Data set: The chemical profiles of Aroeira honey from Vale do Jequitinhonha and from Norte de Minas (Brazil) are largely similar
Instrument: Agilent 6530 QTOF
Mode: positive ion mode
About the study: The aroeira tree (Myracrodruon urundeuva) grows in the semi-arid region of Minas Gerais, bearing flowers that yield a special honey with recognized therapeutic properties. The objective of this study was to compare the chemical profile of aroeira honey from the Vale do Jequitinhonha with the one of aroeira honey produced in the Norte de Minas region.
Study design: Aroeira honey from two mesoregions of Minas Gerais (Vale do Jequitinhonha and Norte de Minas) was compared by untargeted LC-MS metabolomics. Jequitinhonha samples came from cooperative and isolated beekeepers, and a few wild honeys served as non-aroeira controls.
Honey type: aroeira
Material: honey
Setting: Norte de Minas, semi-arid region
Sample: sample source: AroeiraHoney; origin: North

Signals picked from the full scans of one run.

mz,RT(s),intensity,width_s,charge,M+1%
121.100,597,2.1e3,8,-,-
265.023,597,1.9e3,4,-,-
145.100,597,1.7e3,5,-,-
265.075,597,1.7e3,4,-,-
172.040,597,1.7e3,4,-,-
105.070,597,1.6e3,8,-,-
279.159,597,1.5e3,11,-,-
216.122,597,1.2e3,7,-,-
183.101,597,1.0e3,8,-,-
163.112,597,2.4e3,4,-,-
167.106,597,2.3e3,4,-,-
153.055,597,1.5e3,5,-,-
167.069,597,1.3e3,17,-,-
116.067,597,1.0e3,5,-,-
135.044,598,4.7e3,5,-,-
142.122,598,3.1e3,5,-,-
297.093,598,1.6e3,6,1,29
117.069,598,1.1e3,4,-,-
304.175,598,2.8e3,5,-,-
125.096,598,1.2e3,9,-,-
465.195,598,1.2e3,5,-,-
303.142,598,1.1e3,10,-,-
352.212,599,1.7e3,4,-,-
308.112,599,1.4e3,6,-,-
225.109,599,1.2e3,4,-,-
107.049,599,1.1e3,14,-,-
305.159,599,1.0e3,7,-,-
360.105,599,3.8e3,5,-,-
441.799,599,1.2e3,4,-,-
445.797,600,2.2e3,47,-,-
367.127,601,1.4e3,3,-,-
159.067,601,3.8e3,4,-,-
226.141,601,2.6e3,6,-,-
367.067,601,1.6e3,4,-,-
160.074,601,1.4e3,6,-,-
309.122,602,2.4e3,5,-,-
384.155,602,2.2e3,4,-,-
391.156,602,1.3e3,6,-,-
289.085,602,1.0e3,4,-,-
330.136,603,1.9e3,4,-,-
155.106,603,1.7e3,5,-,-
186.149,603,1.6e3,11,-,-
150.125,603,1.1e3,4,-,-
194.117,603,2.0e3,8,-,-
309.127,603,1.8e3,4,-,-
399.154,603,1.7e3,4,-,-
289.160,603,1.2e3,7,-,-
230.079,603,1.1e3,12,-,-
146.060,604,2.2e3,11,-,-
349.105,604,1.8e3,3,-,-
111.092,604,1.1e3,5,-,-
273.180,604,1.1e3,5,-,-
393.105,604,1.3e3,3,-,-
184.113,604,1.0e3,15,-,-
150.128,605,1.2e3,10,-,-
105.035,605,1.1e3,10,-,-
216.125,605,1.1e3,10,-,-
158.994,605,1.3e3,3,-,-
273.091,605,1.2e3,6,-,-
152.983,605,1.0e3,5,-,-
271.206,605,1.0e3,4,-,-
209.115,606,4.4e3,6,-,-
281.164,606,1.7e3,4,-,-
151.075,606,1.4e3,5,-,-
373.037,606,1.1e3,5,-,-
140.986,606,1.0e3,19,-,-
363.199,606,2.5e3,5,-,-
155.033,606,2.2e3,5,-,-
147.043,606,1.4e3,5,-,-
261.121,606,1.3e3,7,-,-
255.110,607,3.2e3,4,-,-
367.130,607,2.6e3,5,-,-
151.111,607,2.1e3,5,-,-
349.100,607,1.9e3,32,-,-
216.981,607,1.1e3,15,-,-
127.038,607,2.5e3,8,-,-
333.153,607,1.7e3,3,-,-
259.152,607,1.5e3,13,-,-
207.099,607,1.4e3,5,-,-
211.090,607,1.2e3,6,-,-
210.117,607,1.0e3,4,-,-
206.081,608,2.9e3,5,-,-
132.044,608,2.8e3,6,-,-
136.078,608,2.0e3,5,-,-
133.065,608,1.9e3,6,-,-
265.024,608,1.7e3,34,-,-
186.147,608,1.3e3,3,-,-
185.071,608,1.1e3,5,-,-
383.098,608,4.7e3,4,1,24
150.091,608,3.7e3,4,-,-
362.195,608,2.8e3,4,-,-
423.087,608,2.8e3,4,1,32
162.091,608,2.2e3,8,-,-
136.074,608,2.2e3,4,-,-
160.077,608,1.6e3,7,-,-
176.072,608,1.4e3,6,-,-
377.087,608,1.3e3,5,-,-
107.050,608,1.0e3,9,-,-
300.123,609,2.5e3,4,-,-
343.131,609,1.8e3,5,-,-
254.115,609,1.3e3,5,-,-
413.062,609,1.3e3,5,-,-
189.044,609,1.2e3,4,-,-
311.113,609,4.5e3,8,1,24
367.077,609,3.5e3,9,-,-
148.076,609,2.6e3,4,-,-
133.061,609,1.7e3,5,-,-
103.055,609,1.7e3,8,-,-
333.186,610,2.7e3,11,1,21
109.029,610,1.4e3,12,-,-
347.163,610,1.1e3,10,-,-
314.129,610,2.6e3,4,-,-
476.307,610,2.0e3,4,-,-
343.137,610,1.4e3,5,-,-
121.098,610,1.1e3,7,-,-
459.279,611,2.2e3,4,1,22
267.116,611,1.8e3,5,-,-
111.044,611,1.3e3,27,-,-
262.108,611,1.2e3,5,-,-
381.143,611,2.6e3,133,1,41
347.121,611,2.6e3,15,-,-
335.099,611,2.1e3,18,-,-
348.106,611,1.8e3,20,-,-
134.893,611,1.0e3,12,-,-
227.110,612,2.9e3,6,-,-
180.101,612,2.0e3,5,-,-
317.152,612,1.5e3,6,-,-
425.170,612,1.2e3,3,-,-
152.982,612,1.1e3,8,-,-
167.033,612,1.1e3,7,-,-
455.182,612,3.5e3,5,1,28
137.058,612,1.9e3,5,-,-
159.010,612,1.8e3,4,-,-
211.029,613,2.7e3,4,-,-
134.060,613,2.5e3,4,-,-
200.106,613,2.3e3,5,-,-
205.015,613,1.6e3,5,-,-
167.064,613,1.3e3,5,-,-
171.092,613,1.2e3,4,-,-
308.109,613,1.1e3,7,-,-
309.160,613,4.5e3,4,1,24
391.284,613,2.3e3,35,1,26
213.073,613,1.6e3,5,-,-
110.069,613,1.2e3,15,-,-
197.071,613,1.1e3,13,-,-
167.061,614,1.1e3,4,-,-
433.142,614,1.1e3,5,-,-
306.206,614,2.5e3,5,-,-
495.243,614,1.2e3,6,-,-
259.149,614,1.1e3,8,-,-
105.033,614,1.1e3,20,-,-
209.154,615,1.7e3,4,-,-
349.103,615,2.5e3,12,-,-
181.084,615,1.8e3,4,-,-
111.087,615,1.1e3,3,-,-
211.087,615,1.0e3,17,-,-
353.149,616,1.6e3,9,-,-
279.157,616,1.5e3,4,-,-
303.146,616,1.5e3,8,-,-
274.105,616,1.3e3,7,-,-
126.967,616,1.2e3,10,-,-
261.041,616,1.1e3,9,-,-
241.096,616,1.2e3,5,-,-
170.994,616,1.1e3,4,-,-
153.127,617,4.7e3,4,-,-
273.101,617,4.0e3,5,-,-
420.155,617,3.8e3,5,1,31
335.106,617,1.8e3,4,-,-
269.131,617,1.7e3,6,-,-
323.139,617,1.3e3,6,-,-
133.064,617,1.0e3,6,-,-
141.127,617,3.0e3,4,-,-
269.128,617,2.3e3,4,-,-
195.156,617,2.1e3,4,-,-
333.183,617,1.8e3,9,-,-
171.136,617,1.3e3,3,-,-
297.095,617,1.3e3,7,-,-
517.225,617,1.0e3,11,-,-
135.044,618,4.8e3,8,1,14
135.116,618,2.8e3,5,-,-
943.992,618,1.3e3,8,-,-
306.112,618,1.0e3,3,-,-
477.822,618,1.0e3,14,-,-
146.060,618,1.9e3,4,-,-
201.123,618,1.5e3,5,-,-
119.085,619,3.2e3,4,-,-
297.240,619,2.7e3,17,1,24
309.102,619,2.1e3,4,-,-
147.116,619,2.0e3,5,-,-
105.070,619,1.9e3,7,-,-
109.065,619,1.8e3,4,-,-
160.075,619,1.6e3,3,-,-
225.109,619,1.6e3,4,-,-
179.143,619,1.5e3,2,-,-
371.225,619,1.1e3,6,-,-
151.075,619,1.1e3,4,-,-
159.067,619,3.5e3,4,-,-
439.184,619,2.7e3,5,1,47
315.157,619,2.3e3,7,-,-
161.132,619,2.0e3,4,-,-
